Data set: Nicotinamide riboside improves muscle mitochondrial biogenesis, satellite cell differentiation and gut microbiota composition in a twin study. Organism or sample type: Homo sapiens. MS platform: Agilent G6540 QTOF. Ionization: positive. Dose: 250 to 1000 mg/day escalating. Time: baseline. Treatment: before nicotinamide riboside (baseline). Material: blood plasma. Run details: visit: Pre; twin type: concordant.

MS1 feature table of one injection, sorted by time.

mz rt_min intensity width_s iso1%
167.117 0.24 4.2e2 8 -
312.157 0.25 9.2e2 20 -
242.223 0.25 7.6e2 12 -
365.346 0.25 7.4e2 3 -
224.128 0.25 5.1e2 12 -
224.177 0.25 4.8e2 12 -
209.163 0.26 7.7e2 6 -
347.316 0.26 7.6e2 12 -
272.232 0.26 5.9e2 10 -
352.326 0.26 5.2e2 8 -
172.956 0.26 4.7e2 13 -
311.184 0.26 4.7e2 4 -
230.174 0.26 4.6e2 10 -
294.207 0.26 4.4e2 9 -
272.257 0.26 3.9e2 16 -
200.165 0.27 5.2e2 18 -
298.047 0.27 4.4e2 7 -
466.373 0.28 6.1e2 4 -
300.203 0.29 6.9e2 13 -
182.984 0.29 3.9e2 4 -
484.409 0.31 6.3e2 12 -
172.134 0.31 5.1e2 7 -
234.220 0.32 8.1e2 14 -
364.140 0.32 4.7e2 10 -
601.474 0.32 4.4e2 6 -
346.134 0.32 4.1e2 15 -
227.174 0.33 1.5e3 7 -
316.323 0.33 8.2e2 6 -
429.340 0.33 5.6e2 19 -
440.385 0.33 5.4e2 5 -
280.238 0.33 4.7e2 13 -
645.492 0.33 4.2e2 9 -
245.193 0.34 6.2e2 5 -
290.286 0.34 5.6e2 16 -
354.343 0.34 5.4e2 6 -
372.349 0.34 5.1e2 8 -
226.123 0.34 4.3e2 6 -
364.307 0.35 6.8e2 5 -
138.101 0.35 4.8e2 9 -
125.071 0.35 4.4e2 19 -
168.122 0.36 8.5e2 15 -
133.078 0.36 4.9e2 6 -
115.087 0.36 3.8e2 3 -
109.077 0.37 7.8e2 4 -
224.131 0.37 4.7e2 7 -
126.110 0.37 3.9e2 6 -
213.196 0.38 8.1e2 7 -
289.293 0.38 6.2e2 4 -
152.070 0.38 3.8e2 5 -
585.476 0.39 7.7e2 6 -
172.170 0.39 7.2e2 2 -
251.186 0.39 5.1e2 6 -
199.129 0.40 1.1e3 11 -
440.381 0.40 8.6e2 4 -
242.223 0.40 7.4e2 4 -
498.403 0.40 5.4e2 10 -
256.177 0.40 5.2e2 8 -
565.565 0.41 1.0e3 19 40
64.015 0.41 7.9e2 4 -
501.395 0.43 2.1e3 4 -
639.323 0.44 2.1e3 5 -
427.357 0.45 1.9e3 4 -
598.398 0.45 1.6e3 2 -
366.373 0.45 1.2e3 2 -
594.311 0.46 2.3e3 7 -
730.385 0.46 2.2e3 2 -
600.318 0.46 2.1e3 4 -
541.451 0.46 1.9e3 7 -
680.348 0.46 1.8e3 5 -
618.479 0.46 1.8e3 2 -
589.448 0.46 1.8e3 3 -
212.169 0.46 1.6e3 2 -
240.197 0.46 1.3e3 3 -
408.225 0.47 2.0e3 3 -
497.423 0.47 1.9e3 6 -
230.176 0.47 1.7e3 7 -
378.323 0.47 1.6e3 6 -
293.212 0.47 1.3e3 2 -
119.085 0.47 1.2e3 3 -
311.221 0.48 1.8e3 4 -
443.345 0.48 1.6e3 2 -
213.147 0.48 1.3e3 4 -
602.436 0.48 1.3e3 4 -
644.494 0.49 2.1e3 6 -
442.337 0.49 1.7e3 2 -
441.338 0.49 1.3e3 3 -
255.161 0.49 1.2e3 2 -
152.107 0.50 1.9e3 4 -
499.300 0.50 1.3e3 3 -
924.448 0.50 8.5e2 5 -
591.317 0.51 2.3e3 2 42
882.433 0.51 2.0e3 5 -
940.471 0.51 1.9e3 3 -
638.336 0.51 1.6e3 4 -
708.346 0.51 1.4e3 2 -
105.954 0.51 1.4e3 5 -
938.459 0.51 1.4e3 4 -
810.411 0.51 1.3e3 4 -
636.324 0.51 1.2e3 4 -
580.297 0.51 9.2e2 4 -
536.272 0.52 2.3e3 3 -
666.336 0.52 1.9e3 5 48
754.383 0.52 1.6e3 5 -
710.360 0.52 1.6e3 4 51
537.536 0.52 1.3e3 11 -
123.099 0.52 1.3e3 11 -
391.284 0.52 1.2e3 10 -
488.266 0.52 1.2e3 2 -
181.134 0.52 1.1e3 10 -
137.115 0.52 1.0e3 10 -
391.341 0.52 1.0e3 8 -
282.279 0.52 9.6e2 10 -
242.221 0.52 9.3e2 7 -
710.209 0.52 9.3e2 3 -
111.117 0.53 2.3e3 6 -
575.315 0.53 2.3e3 4 -
768.400 0.53 2.0e3 4 -
530.282 0.53 2.0e3 6 -
796.397 0.53 1.9e3 5 -
840.420 0.53 1.9e3 3 -
884.446 0.53 1.8e3 5 53
153.128 0.53 1.7e3 2 -
336.319 0.53 1.6e3 9 -
838.408 0.53 1.6e3 2 -
212.145 0.53 1.6e3 12 -
1070.538 0.53 1.5e3 4 52
1012.496 0.53 1.4e3 5 60
678.332 0.53 1.4e3 5 -
766.385 0.53 1.2e3 3 -
1186.588 0.53 1.1e3 5 -
968.472 0.53 1.1e3 2 65
562.295 0.53 9.1e2 3 -
928.470 0.53 7.5e2 7 -
1054.508 0.53 7.5e2 3 -
475.218 0.54 2.2e3 2 -
152.070 0.54 2.1e3 2 -
898.464 0.54 2.0e3 3 -
896.447 0.54 1.6e3 3 58
615.247 0.54 1.6e3 4 -
1200.601 0.54 1.4e3 3 -
970.484 0.54 1.2e3 4 -
1098.533 0.54 9.8e2 2 -
724.372 0.54 8.3e2 2 -
1028.524 0.55 2.3e3 4 53
193.144 0.55 2.1e3 4 -
447.310 0.55 1.9e3 4 -
599.252 0.55 1.9e3 5 -
178.086 0.55 1.6e3 3 -
524.269 0.55 1.6e3 3 -
926.459 0.55 1.5e3 5 -
489.233 0.55 1.4e3 3 -
1026.509 0.55 1.3e3 3 -
883.438 0.55 1.3e3 6 -
148.112 0.55 1.2e3 7 -
826.413 0.55 1.2e3 4 -
322.286 0.55 1.1e3 12 -
1142.558 0.55 9.9e2 5 69
239.083 0.55 8.9e2 4 -
912.452 0.55 8.8e2 5 -
668.344 0.55 8.3e2 6 -
358.093 0.55 8.2e2 2 -
565.566 0.55 7.9e2 10 -
828.422 0.55 7.6e2 4 -
861.421 0.55 7.5e2 3 -
109.076 0.55 7.3e2 9 -
364.308 0.55 6.9e2 7 -
954.465 0.55 6.7e2 5 -
364.144 0.55 6.5e2 7 -
819.406 0.55 6.2e2 4 -
1158.587 0.56 1.9e3 3 69
856.450 0.56 1.5e3 2 -
1144.572 0.56 1.4e3 5 -
1056.522 0.56 1.4e3 6 63
208.134 0.56 1.2e3 4 -
143.117 0.56 1.2e3 12 -
114.056 0.56 1.1e3 10 -
1100.549 0.56 1.1e3 4 -
854.435 0.56 1.1e3 4 -
642.331 0.56 9.3e2 5 -
797.403 0.56 8.6e2 5 -
300.203 0.56 6.8e2 5 -
890.452 0.56 5.2e2 5 -
251.140 0.57 2.2e3 4 -
319.131 0.57 1.8e3 4 -
986.512 0.57 1.2e3 2 -
633.255 0.57 1.1e3 3 -
285.298 0.57 9.5e2 10 -
869.438 0.57 8.0e2 4 -
1274.630 0.57 7.1e2 5 -
681.239 0.58 1.1e3 4 -
356.193 0.58 1.0e3 8 -
1116.576 0.58 1.0e3 2 -
737.361 0.58 7.7e2 6 -
772.393 0.58 6.8e2 2 -
1084.525 0.58 5.8e2 3 -
529.208 0.59 1.4e3 5 -
532.297 0.59 1.4e3 3 -
162.127 0.59 1.4e3 8 -
451.429 0.59 1.2e3 4 -
453.397 0.59 9.7e2 7 -
